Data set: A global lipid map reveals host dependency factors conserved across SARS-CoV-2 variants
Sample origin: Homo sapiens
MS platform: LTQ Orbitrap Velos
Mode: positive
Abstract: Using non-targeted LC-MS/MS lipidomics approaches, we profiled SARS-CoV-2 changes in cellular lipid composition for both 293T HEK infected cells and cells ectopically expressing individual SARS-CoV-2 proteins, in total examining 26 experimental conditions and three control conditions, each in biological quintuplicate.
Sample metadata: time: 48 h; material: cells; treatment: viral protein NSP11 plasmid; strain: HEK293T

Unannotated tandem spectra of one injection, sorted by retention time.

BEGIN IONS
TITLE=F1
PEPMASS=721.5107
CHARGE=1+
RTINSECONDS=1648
703.633 100
663.581 81
660.779 72
184.076 61
661.695 60
702.756 51
397.303 48
365.426 41
639.665 38
437.280 29
597.696 29
635.840 29
679.347 25
364.401 22
383.398 21
704.700 20
601.448 18
576.479 18
453.346 17
579.542 17
634.458 17
493.341 16
664.393 14
467.710 14
632.678 13
686.924 13
553.404 11
355.432 11
677.751 11
605.491 10
561.618 10
566.627 10
296.204 10
592.215 9
637.333 9
506.658 9
END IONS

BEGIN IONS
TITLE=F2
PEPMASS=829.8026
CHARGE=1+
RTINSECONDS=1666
523.770 100
570.430 85
571.221 55
812.770 8
END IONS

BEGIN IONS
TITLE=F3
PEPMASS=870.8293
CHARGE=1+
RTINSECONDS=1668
597.653 100
853.773 58
833.467 53
825.261 51
810.789 43
744.184 32
852.978 32
629.543 32
569.552 30
828.623 24
781.852 22
501.584 17
467.511 16
802.917 16
289.336 15
601.887 13
854.523 12
657.644 12
815.850 12
617.554 8
574.615 7
END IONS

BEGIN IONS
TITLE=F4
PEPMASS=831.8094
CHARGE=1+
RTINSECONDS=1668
571.642 100
572.607 88
570.617 31
524.528 22
525.516 19
523.541 9
814.809 7
813.809 3
END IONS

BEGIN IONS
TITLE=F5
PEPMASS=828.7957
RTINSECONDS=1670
569.892 100
571.554 27
599.562 20
523.552 15
545.544 15
572.549 11
600.561 9
573.545 7
546.533 6
569.005 5
549.568 4
577.563 3
574.550 3
811.722 3
END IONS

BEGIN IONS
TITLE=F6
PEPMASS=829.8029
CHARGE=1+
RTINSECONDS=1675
571.603 100
570.637 57
524.536 23
523.548 16
813.776 6
573.492 5
572.484 4
569.753 4
574.514 2
END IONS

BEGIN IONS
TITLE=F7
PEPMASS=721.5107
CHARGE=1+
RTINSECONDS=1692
703.794 100
382.432 44
437.363 37
397.393 33
184.062 28
702.763 28
544.997 27
352.321 26
365.344 25
660.697 25
633.631 21
663.559 20
653.248 17
351.240 17
661.635 17
636.251 17
597.704 15
259.077 14
537.566 13
465.400 13
623.571 11
617.391 11
554.013 11
691.526 11
315.279 11
435.265 10
595.475 10
329.302 10
383.370 10
604.678 10
533.756 10
603.271 10
374.020 9
562.647 9
627.712 9
487.297 9
END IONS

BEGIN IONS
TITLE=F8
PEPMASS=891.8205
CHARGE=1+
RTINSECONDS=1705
592.590 100
591.636 46
604.600 44
603.575 21
605.647 21
874.754 20
578.576 16
618.619 13
341.390 12
577.585 9
617.670 6
591.024 6
564.550 4
620.615 3
606.526 3
563.535 2
632.618 2
END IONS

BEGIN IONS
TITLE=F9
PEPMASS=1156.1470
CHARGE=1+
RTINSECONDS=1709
605.602 100
606.605 42
338.307 24
268.302 9
339.311 4
1156.148 2
END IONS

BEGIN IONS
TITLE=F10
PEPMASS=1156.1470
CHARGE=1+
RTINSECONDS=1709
605.700 100
606.396 30
338.334 16
1138.053 11
268.309 5
587.659 2
END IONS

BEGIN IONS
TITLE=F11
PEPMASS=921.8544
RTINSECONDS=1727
637.582 100
903.946 83
665.725 59
639.567 56
615.511 46
651.490 45
634.746 45
621.492 38
594.764 35
607.507 34
313.162 29
563.569 29
681.587 25
635.647 23
904.809 23
703.529 22
789.739 20
613.795 19
620.680 18
593.633 17
863.697 16
669.051 16
591.518 16
622.644 15
679.574 13
623.707 13
770.715 13
693.819 12
573.557 12
577.786 12
861.757 12
609.471 11
655.599 11
858.200 10
791.117 10
555.492 10
END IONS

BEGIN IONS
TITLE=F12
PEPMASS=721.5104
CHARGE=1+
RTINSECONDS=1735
397.206 100
184.020 89
661.508 73
703.751 69
702.703 44
704.581 41
639.153 38
635.814 34
364.381 34
366.379 30
591.285 30
597.580 29
575.230 28
437.181 28
623.612 27
663.608 26
469.184 26
636.505 22
647.350 21
645.124 21
691.640 20
601.561 18
383.347 18
674.874 18
641.661 17
492.499 17
291.188 17
269.254 17
561.487 17
365.162 17
382.469 17
489.363 16
505.329 16
587.524 16
685.740 16
493.420 16
END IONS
